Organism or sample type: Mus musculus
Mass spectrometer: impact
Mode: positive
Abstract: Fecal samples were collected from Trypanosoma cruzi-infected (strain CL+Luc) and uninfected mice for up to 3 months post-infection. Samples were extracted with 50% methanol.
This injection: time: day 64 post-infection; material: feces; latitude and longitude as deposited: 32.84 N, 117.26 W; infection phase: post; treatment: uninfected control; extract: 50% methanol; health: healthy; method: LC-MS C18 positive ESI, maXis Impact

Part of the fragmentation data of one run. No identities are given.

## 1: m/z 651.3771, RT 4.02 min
212.132 (18) 229.158 (26)
261.164 (18) 264.126 (59)
282.137 (39) 311.179 (47)
339.173 (37) 341.189 (64)
359.199 (100) 360.203 (23)
369.184 (47) 377.210 (40)
387.194 (65) 405.205 (28)
452.257 (30) 482.267 (34)
500.278 (31) 597.330 (21)

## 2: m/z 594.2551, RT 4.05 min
126.026 (20) 208.068 (28)
227.146 (17) 229.162 (5)
253.162 (11) 317.229 (12)
335.240 (81) 336.242 (21)
352.160 (6) 353.251 (23)
354.254 (5) 378.176 (5)
460.254 (65) 461.257 (19)
462.257 (6) 478.264 (100)
479.267 (34) 480.266 (8)

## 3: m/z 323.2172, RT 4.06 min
59.054 (9) 84.087 (9)
103.080 (30) 105.075 (11)
107.055 (18) 131.074 (100)
132.084 (9) 133.105 (15)
147.048 (22) 147.121 (11)
154.127 (12) 159.097 (11)
160.080 (36) 161.099 (8)
164.075 (11) 182.120 (21)
220.174 (31) 283.205 (17)

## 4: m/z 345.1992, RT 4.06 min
273.170 (100) 274.174 (12)

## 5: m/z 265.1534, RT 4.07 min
91.059 (7) 105.075 (9)
109.069 (4) 109.106 (8)
117.075 (6) 119.091 (4)
123.085 (14) 131.089 (7)
133.066 (6) 133.103 (4)
143.090 (4) 145.104 (9)
151.116 (100) 152.120 (7)
173.100 (7) 201.095 (10)
201.130 (7) 247.138 (7)

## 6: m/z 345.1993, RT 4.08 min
273.171 (100) 274.174 (12)

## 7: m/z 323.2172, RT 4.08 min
59.058 (10) 81.077 (9)
93.074 (6) 103.081 (43)
105.074 (6) 107.055 (10)
120.084 (8) 131.075 (100)
132.079 (12) 147.049 (15)
148.079 (7) 149.084 (11)
160.079 (23) 166.095 (6)
167.095 (11) 169.105 (7)
220.175 (10) 283.206 (9)

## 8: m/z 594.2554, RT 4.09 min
126.026 (24) 208.068 (29)
227.147 (21) 253.163 (10)
301.179 (8) 317.229 (13)
335.240 (79) 336.244 (24)
337.254 (25) 352.160 (9)
353.250 (21) 460.254 (66)
461.256 (20) 462.268 (58)
463.271 (11) 478.264 (100)
479.268 (32) 480.274 (13)

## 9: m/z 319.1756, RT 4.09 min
106.070 (7) 124.081 (4)
132.086 (6) 134.064 (20)
135.072 (9) 136.079 (4)
148.080 (100) 149.085 (9)
150.092 (3) 166.090 (69)
167.094 (5) 176.074 (19)
194.085 (63) 195.087 (8)
231.153 (4) 259.146 (5)
273.165 (3)

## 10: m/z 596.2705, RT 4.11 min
126.027 (18) 159.121 (4)
199.152 (6) 208.067 (13)
209.136 (6) 213.167 (6)
227.147 (14) 227.183 (5)
319.245 (14) 335.240 (10)
337.256 (46) 338.259 (12)
460.254 (9) 462.270 (100)
463.273 (29) 464.270 (7)
478.264 (12) 480.280 (9)

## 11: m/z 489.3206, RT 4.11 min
86.102 (32) 116.075 (23)
120.085 (56) 121.088 (5)
229.159 (18) 233.169 (100)
234.171 (17) 261.164 (47)
262.167 (10) 263.143 (3)

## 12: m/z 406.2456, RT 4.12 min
86.102 (16) 100.079 (24)
112.117 (33) 120.085 (14)
124.117 (6) 126.132 (16)
127.091 (9) 166.091 (6)
167.074 (6) 168.142 (5)
169.137 (54) 170.142 (8)
197.133 (6) 213.163 (100)
214.169 (8) 305.191 (5)
313.109 (12) 355.123 (13)

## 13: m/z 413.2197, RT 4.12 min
107.053 (4) 117.038 (9)
119.053 (8) 135.120 (4)
137.064 (7) 145.033 (43)
147.048 (100) 148.051 (12)
149.057 (8) 159.099 (4)
177.058 (94) 178.063 (13)
179.068 (3) 220.138 (15)
237.165 (18) 250.148 (23)
251.146 (4) 267.174 (20)

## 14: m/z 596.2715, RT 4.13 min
126.026 (16) 159.121 (5)
199.152 (7) 208.067 (13)
209.136 (6) 213.167 (7)
227.146 (14) 227.183 (6)
241.198 (4) 319.245 (16)
320.248 (4) 337.255 (50)
338.258 (13) 352.160 (3)
462.269 (100) 463.272 (31)
464.271 (8) 480.280 (8)

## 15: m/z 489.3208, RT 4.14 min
86.102 (31) 116.075 (23)
120.085 (55) 121.089 (3)
199.184 (4) 229.158 (18)
233.168 (100) 234.171 (18)
261.163 (54) 262.166 (8)

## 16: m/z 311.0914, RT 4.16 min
92.054 (20) 108.049 (35)
127.055 (4) 141.058 (4)
154.065 (11) 155.073 (8)
156.016 (41) 156.081 (100)
157.084 (6) 173.062 (7)
218.027 (8) 230.083 (4)
245.106 (11)

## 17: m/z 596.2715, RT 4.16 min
126.026 (15) 159.121 (4)
199.152 (5) 208.068 (11)
209.136 (6) 213.168 (5)
227.147 (13) 227.183 (5)
241.198 (4) 319.245 (14)
320.248 (4) 337.256 (47)
338.259 (12) 352.161 (4)
462.270 (100) 463.273 (33)
464.270 (7) 480.280 (8)

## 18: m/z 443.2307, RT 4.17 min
117.038 (4) 137.065 (5)
145.033 (34) 146.035 (3)
149.064 (4) 177.059 (100)
178.062 (12) 250.147 (16)
267.174 (22) 268.177 (3)

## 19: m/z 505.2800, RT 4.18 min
86.102 (23) 116.075 (20)
120.085 (100) 121.088 (8)
159.093 (3) 187.148 (4)
197.132 (4) 215.143 (18)
243.137 (11) 263.141 (15)

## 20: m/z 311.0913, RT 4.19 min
92.054 (22) 108.049 (39)
127.054 (3) 141.057 (4)
154.065 (12) 155.073 (8)
156.016 (35) 156.081 (100)
157.084 (6) 173.062 (8)
218.026 (7) 230.082 (4)
245.107 (10)

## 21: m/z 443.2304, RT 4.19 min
117.038 (6) 137.063 (8)
145.033 (37) 146.036 (3)
149.063 (4) 177.059 (100)
178.061 (11) 250.148 (16)
251.151 (3) 267.173 (20)
268.178 (3)

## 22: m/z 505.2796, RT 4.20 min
86.101 (20) 116.075 (25)
120.085 (100) 121.088 (10)
126.026 (32) 137.100 (12)
144.106 (14) 175.152 (11)
185.136 (14) 203.147 (20)
215.142 (15) 221.157 (39)
243.137 (12) 263.143 (17)
381.276 (13) 382.262 (86)
383.265 (17) 435.258 (10)

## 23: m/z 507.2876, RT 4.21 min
85.034 (14) 86.101 (16)
116.075 (14) 120.085 (60)
123.085 (9) 126.027 (48)
137.101 (11) 144.105 (19)
175.152 (16) 185.136 (15)
203.146 (22) 215.143 (9)
221.157 (47) 346.172 (11)
381.274 (17) 382.262 (100)
383.264 (29) 435.257 (11)

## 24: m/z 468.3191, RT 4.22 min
86.100 (5) 110.076 (53)
120.086 (3) 125.102 (4)
156.081 (100) 157.084 (9)
180.104 (8) 213.163 (6)
344.175 (12) 345.181 (7)
422.302 (8) 424.321 (3)
466.294 (13)

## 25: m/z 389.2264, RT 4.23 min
313.109 (4) 317.196 (100)
318.198 (12)

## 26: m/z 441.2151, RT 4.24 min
117.038 (4) 145.033 (32)
149.065 (4) 177.058 (100)
178.062 (10) 265.158 (8)

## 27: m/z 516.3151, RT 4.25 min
86.102 (17) 116.076 (16)
120.086 (21) 126.026 (100)
159.121 (23) 161.137 (20)
199.152 (15) 208.069 (32)
213.166 (15) 239.143 (13)
319.244 (20) 337.255 (72)
338.259 (19) 355.267 (27)
437.305 (20) 462.270 (75)
463.274 (27) 480.278 (26)

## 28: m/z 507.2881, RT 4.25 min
86.102 (36) 116.075 (27)
120.085 (73) 126.027 (53)
144.107 (27) 145.063 (20)
175.150 (17) 185.136 (17)
203.147 (27) 213.165 (34)
214.166 (19) 221.157 (56)
243.138 (16) 263.140 (35)
381.277 (15) 382.262 (100)
383.262 (41) 435.254 (20)

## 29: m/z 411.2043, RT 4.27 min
117.038 (5) 119.053 (5)
145.033 (40) 147.048 (46)
148.052 (5) 149.064 (5)
177.059 (100) 178.062 (13)
218.122 (4) 235.148 (8)
265.158 (7)

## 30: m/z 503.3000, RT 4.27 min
86.102 (5) 100.079 (4)
112.117 (9) 116.075 (20)
120.085 (20) 127.092 (4)
169.137 (22) 197.132 (8)
213.164 (100) 214.166 (13)
241.158 (37) 242.161 (6)
263.142 (25) 264.146 (5)

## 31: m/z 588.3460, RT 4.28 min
86.102 (44) 110.077 (13)
116.076 (19) 120.085 (77)
177.106 (15) 199.112 (20)
199.184 (81) 200.188 (10)
214.076 (11) 227.107 (28)
227.179 (34) 229.086 (10)
229.159 (11) 263.143 (26)
297.148 (100) 298.152 (13)
299.163 (11) 325.142 (29)

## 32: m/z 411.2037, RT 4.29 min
85.034 (3) 117.038 (5)
119.054 (4) 123.048 (7)
145.033 (38) 146.036 (6)
147.048 (50) 148.051 (5)
149.064 (7) 177.059 (100)
178.062 (11) 218.121 (4)
235.148 (11) 249.151 (5)
265.158 (6)

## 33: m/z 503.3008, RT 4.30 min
86.101 (8) 112.117 (9)
116.075 (28) 120.086 (26)
126.026 (6) 132.107 (5)
147.120 (5) 156.081 (5)
161.137 (4) 169.137 (28)
197.132 (7) 213.164 (100)
214.166 (18) 241.158 (32)
242.159 (8) 245.170 (12)
263.142 (26) 273.168 (5)

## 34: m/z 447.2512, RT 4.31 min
70.070 (39) 110.076 (97)
120.087 (19) 130.068 (14)
137.064 (18) 156.084 (20)
159.095 (29) 169.082 (13)
176.112 (13) 179.072 (17)
197.109 (13) 250.147 (21)
263.141 (65) 296.154 (100)
297.155 (15) 324.149 (95)
325.155 (15) 360.195 (13)

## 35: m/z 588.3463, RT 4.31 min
86.101 (10) 116.075 (15)
120.085 (30) 183.081 (10)
199.184 (6) 214.075 (10)
217.141 (15) 229.086 (16)
229.159 (34) 245.135 (11)
251.142 (6) 263.142 (17)
297.148 (100) 298.151 (19)
299.161 (7) 325.144 (21)
343.169 (27) 344.174 (12)

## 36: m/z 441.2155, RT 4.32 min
117.038 (4) 145.033 (31)
146.036 (3) 149.064 (4)
177.059 (100) 178.062 (11)
265.158 (9)

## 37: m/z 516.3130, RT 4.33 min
116.075 (9) 120.085 (8)
126.026 (100) 147.121 (10)
159.120 (16) 161.137 (19)
173.137 (8) 199.153 (11)
208.067 (18) 213.168 (8)
229.158 (20) 319.245 (18)
337.255 (45) 338.258 (12)
355.266 (28) 462.267 (34)
463.272 (11) 480.280 (24)

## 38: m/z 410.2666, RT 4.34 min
85.034 (30) 95.091 (13)
123.048 (66) 145.033 (41)
145.106 (9) 147.048 (45)
149.063 (23) 163.079 (15)
177.058 (100) 177.131 (15)
221.156 (16) 235.149 (14)
249.153 (46) 265.158 (9)
351.184 (16) 357.253 (13)
392.329 (13) 395.295 (9)

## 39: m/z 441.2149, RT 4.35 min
117.038 (4) 145.033 (35)
146.036 (4) 149.064 (4)
177.059 (100) 178.062 (11)
265.158 (7)

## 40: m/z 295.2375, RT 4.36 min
85.035 (24) 93.075 (21)
110.065 (33) 120.048 (18)
124.080 (57) 125.088 (33)
136.079 (28) 151.117 (21)
164.076 (29) 180.106 (18)
211.128 (44) 212.132 (24)
225.141 (23) 270.138 (19)
271.148 (21) 283.147 (30)
285.163 (100) 286.165 (23)

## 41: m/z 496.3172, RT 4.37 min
104.113 (4) 116.075 (3)
120.086 (14) 121.089 (6)
125.005 (5) 126.028 (3)
130.070 (10) 184.077 (100)
185.081 (8) 337.258 (5)
343.166 (3) 371.126 (11)
462.272 (5)

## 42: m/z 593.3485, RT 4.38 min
343.168 (100) 344.174 (56)
345.178 (11) 466.236 (7)
467.243 (7) 468.251 (11)
469.258 (8) 591.320 (22)

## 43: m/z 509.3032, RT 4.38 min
85.033 (22) 120.085 (5)
126.026 (41) 144.106 (15)
177.167 (9) 195.178 (7)
241.184 (6) 259.194 (31)
260.197 (6) 297.210 (16)
325.203 (10) 330.176 (16)
343.216 (4) 348.185 (9)
383.294 (14) 384.278 (100)
385.143 (4) 385.280 (27)

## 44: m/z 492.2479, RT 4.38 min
86.101 (24) 116.075 (36)
117.078 (4) 120.085 (83)
121.088 (10) 130.070 (6)
184.077 (22) 229.160 (21)
230.162 (5) 233.169 (100)
234.172 (29) 261.163 (42)
262.167 (17) 374.244 (4)

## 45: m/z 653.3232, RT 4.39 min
86.102 (14) 110.076 (26)
136.080 (100) 167.074 (78)
181.053 (15) 182.087 (17)
215.074 (56) 249.163 (51)
267.174 (53) 283.132 (14)
303.172 (15) 319.100 (15)
337.112 (39) 351.126 (88)
352.128 (18) 369.136 (97)
370.139 (19) 513.246 (19)

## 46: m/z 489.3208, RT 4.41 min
86.102 (27) 116.075 (24)
120.085 (49) 121.088 (5)
229.158 (19) 233.168 (100)
234.172 (17) 261.163 (48)
262.166 (10)

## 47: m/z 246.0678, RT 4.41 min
129.073 (7) 145.069 (10)
160.080 (15) 166.070 (6)
172.078 (7) 173.088 (14)
176.057 (10) 182.063 (7)
184.079 (15) 194.064 (8)
199.064 (6) 201.041 (11)
204.052 (28) 212.074 (48)
213.081 (19) 228.051 (100)
229.053 (11) 231.038 (8)

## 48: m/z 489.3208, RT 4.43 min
86.102 (32) 116.075 (27)
120.085 (53) 121.089 (6)
229.158 (18) 233.169 (100)
234.172 (17) 261.164 (43)
262.166 (9)

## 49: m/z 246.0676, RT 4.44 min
129.075 (5) 160.079 (9)
167.075 (6) 172.080 (5)
173.088 (7) 176.057 (8)
182.064 (19) 184.078 (13)
194.066 (8) 198.056 (7)
199.065 (5) 201.042 (6)
204.051 (18) 212.074 (29)
213.080 (13) 228.051 (100)
229.053 (14) 231.039 (5)

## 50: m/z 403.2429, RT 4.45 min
331.212 (100) 332.217 (15)

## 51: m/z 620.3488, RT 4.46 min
206.121 (100) 207.125 (14)
250.147 (8) 277.194 (71)
278.197 (13) 307.205 (6)
373.178 (5) 442.272 (7)
454.273 (70) 455.269 (26)
456.267 (6) 466.236 (15)
467.241 (9) 468.250 (5)
472.283 (55) 473.285 (18)
540.006 (10) 591.321 (5)

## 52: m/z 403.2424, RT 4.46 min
331.212 (100) 332.215 (15)

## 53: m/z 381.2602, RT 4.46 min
86.099 (8) 103.080 (25)
105.038 (11) 117.096 (9)
119.091 (14) 120.086 (12)
127.081 (10) 131.075 (100)
136.084 (9) 143.087 (8)
145.033 (11) 157.104 (9)
177.058 (20) 185.098 (17)
185.136 (27) 213.132 (17)
231.142 (34) 381.255 (7)

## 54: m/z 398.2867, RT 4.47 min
103.080 (19) 117.096 (5)
131.074 (100) 132.077 (7)
133.107 (4) 145.105 (4)
149.137 (4) 175.138 (4)
189.120 (3) 263.080 (3)
331.210 (16) 346.280 (6)
361.291 (5) 364.293 (8)
381.315 (9) 396.279 (6)

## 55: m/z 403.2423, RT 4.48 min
331.212 (100) 332.215 (15)

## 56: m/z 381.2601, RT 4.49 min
59.055 (7) 73.034 (4)
85.071 (4) 103.080 (23)
105.037 (4) 105.075 (6)
117.095 (6) 121.106 (6)
131.075 (100) 132.081 (9)
137.064 (4) 149.136 (5)
157.106 (6) 185.101 (7)
213.133 (11) 231.142 (12)
232.142 (5) 381.264 (7)

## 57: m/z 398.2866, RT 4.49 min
103.080 (20) 117.094 (4)
131.075 (100) 132.078 (4)
175.137 (3) 189.117 (3)
331.211 (15)

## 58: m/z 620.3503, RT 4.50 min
206.121 (21) 229.158 (14)
250.111 (100) 251.114 (13)
277.194 (15) 363.194 (45)
373.179 (77) 374.182 (17)
391.189 (25) 454.273 (21)
464.221 (47) 465.227 (47)
466.235 (34) 472.285 (16)
477.990 (13) 540.007 (32)
558.019 (12) 589.302 (34)

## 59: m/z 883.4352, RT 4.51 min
137.064 (4) 250.147 (8)
267.174 (6) 291.068 (3)
298.110 (4) 315.137 (12)
323.094 (67) 324.097 (14)
422.163 (14) 423.165 (4)
439.189 (46) 440.192 (12)
493.199 (8) 589.256 (19)
590.259 (8) 617.251 (100)
618.254 (41) 619.259 (10)

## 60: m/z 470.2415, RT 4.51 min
228.053 (4) 261.126 (11)
345.148 (100) 346.150 (22)
347.153 (3) 468.305 (5)

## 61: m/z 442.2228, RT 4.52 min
137.064 (100) 138.068 (13)
145.032 (7) 177.058 (24)
178.062 (8) 179.074 (7)
201.059 (16) 250.146 (37)
256.062 (9) 265.089 (8)
267.173 (24) 291.070 (12)
298.113 (8) 323.094 (61)
324.098 (13) 422.164 (13)
439.188 (17) 439.314 (7)

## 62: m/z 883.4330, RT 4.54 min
137.064 (6) 250.148 (8)
267.173 (5) 298.111 (5)
315.137 (16) 323.094 (69)
324.098 (14) 422.162 (16)
437.172 (6) 439.188 (57)
440.191 (14) 493.200 (11)
589.256 (19) 590.259 (8)
615.236 (8) 617.250 (100)
618.255 (42) 619.255 (8)

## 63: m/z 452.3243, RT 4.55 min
110.076 (90) 115.091 (10)
133.031 (24) 137.064 (57)
145.033 (10) 156.080 (100)
157.081 (11) 159.121 (13)
177.059 (14) 271.205 (11)
325.106 (15) 395.294 (12)
404.288 (11) 406.309 (52)
407.306 (13) 408.320 (12)
449.276 (11) 450.294 (37)

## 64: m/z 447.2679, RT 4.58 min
95.091 (3) 110.076 (7)
124.080 (4) 134.032 (4)
136.066 (11) 137.065 (4)
140.111 (4) 156.082 (4)
375.237 (100) 376.241 (22)

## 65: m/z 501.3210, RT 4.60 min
86.101 (10) 98.101 (31)
116.075 (21) 132.085 (16)
134.101 (15) 217.173 (62)
218.176 (10) 229.157 (10)
245.168 (100) 246.171 (22)
273.163 (54) 274.166 (11)

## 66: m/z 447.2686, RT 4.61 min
93.075 (4) 110.077 (8)
124.081 (6) 134.032 (8)
136.067 (9) 156.081 (7)
165.094 (4) 231.050 (13)
233.133 (5) 271.210 (4)
279.237 (4) 291.203 (4)
293.210 (4) 319.116 (4)
369.198 (5) 375.238 (100)
376.243 (15) 431.169 (4)

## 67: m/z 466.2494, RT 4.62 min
86.102 (29) 112.081 (19)
124.116 (11) 126.027 (15)
160.083 (12) 169.138 (32)
181.138 (50) 201.168 (13)
215.184 (10) 225.164 (100)
226.167 (17) 253.158 (19)
273.167 (14) 279.174 (24)
279.234 (8) 344.156 (11)
345.146 (9) 464.289 (16)

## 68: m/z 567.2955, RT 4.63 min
116.075 (3) 120.085 (6)
164.074 (3) 192.069 (8)
259.111 (20) 260.114 (3)
261.127 (100) 262.130 (19)
263.138 (3)

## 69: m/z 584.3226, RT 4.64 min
120.085 (67) 137.064 (23)
147.048 (57) 204.107 (53)
207.069 (20) 259.111 (76)
261.126 (23) 275.177 (20)
292.206 (32) 295.168 (33)
298.110 (29) 323.163 (22)
420.230 (39) 438.242 (100)
439.190 (35) 439.243 (40)
452.221 (30) 470.228 (25)

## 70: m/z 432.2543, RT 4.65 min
107.054 (7) 137.064 (8)
146.030 (9) 160.047 (7)
162.115 (9) 165.096 (19)
228.051 (83) 229.059 (100)
230.063 (10) 240.108 (24)
258.120 (10) 276.130 (6)
286.114 (6) 293.216 (8)
304.125 (11) 368.227 (13)
396.223 (7) 414.232 (19)

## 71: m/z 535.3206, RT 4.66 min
85.034 (10) 121.105 (10)
126.026 (39) 133.106 (6)
137.100 (7) 144.106 (9)
162.117 (6) 213.167 (8)
221.196 (6) 231.179 (10)
249.189 (35) 250.190 (7)
351.220 (7) 374.203 (7)
409.308 (14) 410.293 (100)
411.296 (26) 462.269 (11)

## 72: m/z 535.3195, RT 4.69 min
85.033 (12) 121.106 (9)
126.026 (37) 135.122 (9)
144.106 (14) 147.120 (11)
148.009 (6) 213.167 (9)
231.178 (7) 249.188 (39)
250.193 (11) 337.253 (9)
374.202 (7) 409.308 (14)
410.293 (100) 411.298 (27)
462.268 (22) 463.283 (18)

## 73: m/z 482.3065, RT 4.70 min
110.076 (16) 126.027 (23)
156.081 (34) 161.137 (8)
201.167 (13) 208.067 (12)
215.183 (10) 299.143 (8)
331.166 (16) 339.272 (10)
348.219 (14) 358.157 (22)
359.164 (66) 360.167 (11)
367.175 (45) 368.182 (11)
464.286 (20) 480.259 (100)

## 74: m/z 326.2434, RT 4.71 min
79.060 (15) 86.102 (100)
91.059 (21) 93.074 (44)
95.090 (16) 105.075 (19)
107.090 (42) 117.074 (20)
131.090 (23) 132.106 (66)
133.106 (65) 135.085 (20)
135.121 (43) 149.137 (35)
151.117 (26) 153.133 (21)
159.122 (37) 177.131 (29)
